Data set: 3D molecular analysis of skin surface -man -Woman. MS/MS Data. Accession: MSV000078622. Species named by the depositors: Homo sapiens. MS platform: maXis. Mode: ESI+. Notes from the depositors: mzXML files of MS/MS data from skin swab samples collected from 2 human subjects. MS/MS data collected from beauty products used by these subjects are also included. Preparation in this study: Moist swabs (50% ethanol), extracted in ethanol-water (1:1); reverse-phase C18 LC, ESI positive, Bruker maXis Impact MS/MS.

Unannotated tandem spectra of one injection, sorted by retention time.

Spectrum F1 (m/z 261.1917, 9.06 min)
No.	mass	Int.
1	181.0856	70.3
2	208.0433	68.7
3	231.9056	15.6
4	243.9105	87.5
5	259.0775	100.0
6	259.1063	51.6
7	259.2914	81.2

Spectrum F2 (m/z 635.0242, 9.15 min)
No.	mass	Int.
1	156.9507	18.7
2	158.9632	21.9
3	196.0215	21.9
4	209.0770	17.5
5	226.9490	100.0
6	245.8245	18.3
7	254.9896	14.3
8	256.9569	16.7
9	294.9450	15.5
10	294.9860	14.3
11	362.9230	84.5
12	378.9026	14.3
13	430.9140	66.1
14	430.9623	18.3
15	441.3047	19.9
16	442.8694	14.3
17	498.9000	55.8
18	499.8879	15.1
19	566.8769	14.7
20	567.3839	18.7
21	604.3474	16.3
22	611.4214	15.9
23	615.9907	14.7
24	623.9770	15.9
25	632.1307	16.7
26	632.3349	19.5
27	633.3442	25.5
28	633.4755	15.9

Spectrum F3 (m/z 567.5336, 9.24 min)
No.	mass	Int.
1	132.9863	14.0
2	135.0039	14.0
3	158.9652	52.8
4	168.9606	15.1
5	177.1051	12.5
6	184.8906	17.0
7	207.0976	13.3
8	213.1834	17.0
9	226.9520	98.1
10	227.9626	18.1
11	287.1697	15.5
12	294.8645	16.2
13	362.9314	22.5
14	403.9057	12.9
15	430.9161	100.0
16	431.0058	21.0
17	434.5158	13.3
18	458.9602	16.6
19	459.9668	15.5
20	498.9005	25.5
21	500.3487	13.6
22	504.1792	14.8
23	543.1110	21.4
24	561.9352	16.6
25	564.4142	13.6
26	564.5513	15.1
27	565.3610	15.1
28	565.4216	14.4

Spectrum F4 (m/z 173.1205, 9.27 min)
No.	mass	Int.
1	79.0275	70.4
2	132.0907	92.6
3	135.1057	70.4
4	146.0956	68.5
5	158.9694	68.5
6	161.1190	100.0
7	171.1350	61.1

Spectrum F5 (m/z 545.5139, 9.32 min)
No.	mass	Int.
1	134.9998	67.3
2	236.9376	43.4
3	243.9379	35.4
4	261.1443	75.2
5	261.1878	44.2
6	262.1469	31.9
7	263.1562	39.8
8	270.9768	73.5
9	327.7644	47.8
10	338.9568	34.5
11	343.2121	45.1
12	403.8921	36.3
13	406.9482	56.6
14	407.9530	43.4
15	414.3031	35.4
16	451.2628	33.6
17	473.6784	49.6
18	475.9460	33.6
19	481.2611	32.7
20	502.6013	51.3
21	504.0477	38.1
22	510.8516	46.0
23	542.1818	35.4
24	542.3765	41.6
25	542.9420	51.3
26	543.1274	34.5
27	543.3164	39.8
28	543.3965	100.0

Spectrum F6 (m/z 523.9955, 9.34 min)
No.	mass	Int.
1	99.0785	43.1
2	134.9966	65.3
3	137.0596	72.2
4	169.1930	61.1
5	216.9235	73.7
6	226.9480	51.4
7	228.1844	45.8
8	255.0538	65.3
9	317.9193	52.8
10	320.8616	61.1
11	362.9325	43.1
12	387.1237	44.5
13	388.8599	52.8
14	437.2398	43.1
15	439.9567	70.8
16	456.8234	100.0
17	459.9485	47.2
18	480.9080	59.7
19	488.2224	55.6
20	499.9470	41.7
21	511.7881	63.9
22	513.3107	70.8
23	521.2261	58.3
24	521.3418	69.5
25	522.3654	52.8

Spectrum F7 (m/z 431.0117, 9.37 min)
No.	mass	Int.
1	100.9790	10.2
2	158.9618	7.4
3	161.1363	9.5
4	191.0316	7.4
5	226.0137	10.6
6	226.9506	100.0
7	226.9933	8.7
8	293.9217	6.5
9	360.8623	10.0
10	361.0740	7.4
11	362.9172	15.1
12	363.9304	10.6
13	372.2791	5.8
14	393.2908	8.2
15	424.8845	4.8
16	429.2744	14.3
17	429.3181	21.2

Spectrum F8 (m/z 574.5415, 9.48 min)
No.	mass	Int.
1	226.9504	36.4
2	233.1280	35.7
3	271.0093	25.9
4	305.0429	25.9
5	309.9905	25.2
6	357.9988	23.1
7	391.9303	40.6
8	399.2117	32.9
9	423.1878	30.8
10	434.0130	28.7
11	442.2802	23.1
12	451.1915	23.1
13	452.3715	33.6
14	482.9041	28.0
15	508.9292	28.7
16	509.1671	25.2
17	538.8796	25.2
18	540.8259	25.2
19	571.2688	30.1
20	571.3184	24.5
21	571.4036	53.1
22	571.8927	97.2
23	571.9824	32.9
24	572.3488	27.3
25	572.4020	25.2
26	572.4192	100.0
27	572.6011	28.0
28	572.9117	65.7

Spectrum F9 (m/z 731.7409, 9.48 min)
No.	mass	Int.
1	98.8825	42.5
2	106.9489	31.5
3	156.0795	32.3
4	184.8858	29.9
5	214.1077	37.0
6	226.9520	33.9
7	244.9773	29.1
8	252.8754	37.8
9	270.9824	48.0
10	290.8695	31.5
11	324.0005	29.1
12	341.0044	29.1
13	362.9280	38.6
14	430.9122	59.1
15	447.2611	28.3
16	457.9280	29.1
17	468.0876	33.1
18	470.9175	37.8
19	529.8508	30.7
20	543.0916	29.1
21	552.3950	28.3
22	649.2495	28.3
23	679.5894	42.5
24	697.9860	37.8
25	727.4609	50.4
26	728.4052	41.8
27	728.4673	100.0
28	729.4651	37.0

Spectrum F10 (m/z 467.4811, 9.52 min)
No.	mass	Int.
1	129.9854	23.7
2	134.9985	22.0
3	146.9304	22.6
4	151.0493	16.4
5	158.9609	14.1
6	180.9323	30.5
7	197.9763	19.2
8	226.9459	63.9
9	227.0310	26.6
10	262.8687	27.1
11	265.1155	28.8
12	265.9553	100.0
13	285.0714	18.1
14	333.2077	22.6
15	341.1468	19.2
16	344.6581	24.3
17	381.2998	24.9
18	398.0110	17.0
19	403.1521	24.3
20	429.2951	15.3
21	454.3784	17.0
22	464.2758	17.0
23	464.3282	19.8
24	464.7690	24.9
25	464.8591	17.0
26	465.1852	17.5
27	465.2289	25.4
28	465.2667	18.1

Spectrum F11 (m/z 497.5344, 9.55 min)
No.	mass	Int.
1	90.9782	4.7
2	102.8869	5.7
3	144.9736	4.9
4	159.9657	9.4
5	174.8130	6.3
6	180.1515	7.4
7	226.9497	100.0
8	227.9550	5.5
9	228.9566	7.7
10	273.8589	3.9
11	292.9524	4.3
12	293.9886	5.0
13	294.9308	10.6
14	296.0083	5.7
15	312.0808	6.6
16	331.0643	4.9
17	347.1223	4.9
18	362.9308	15.3
19	427.2687	4.6
20	429.1545	6.1
21	430.9108	8.5
22	456.3820	7.9
23	463.2213	9.8
24	488.3481	6.8
25	494.8198	4.3
26	494.8640	6.9
27	495.2350	5.0
28	495.3998	6.5

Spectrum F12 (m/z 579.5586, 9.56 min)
No.	mass	Int.
1	128.9506	77.8
2	164.9172	85.2
3	175.9461	61.1
4	200.9520	64.8
5	226.9678	87.1
6	242.9237	59.3
7	252.8555	72.3
8	264.9695	63.0
9	271.1524	64.8
10	320.8660	63.0
11	357.1021	74.1
12	379.9214	77.8
13	407.1848	85.2
14	413.1689	100.0
15	525.2787	64.8
16	557.2813	92.6
17	563.3995	77.8
18	576.3713	68.5
19	576.4334	81.5
20	576.7201	79.7
21	577.5023	66.7
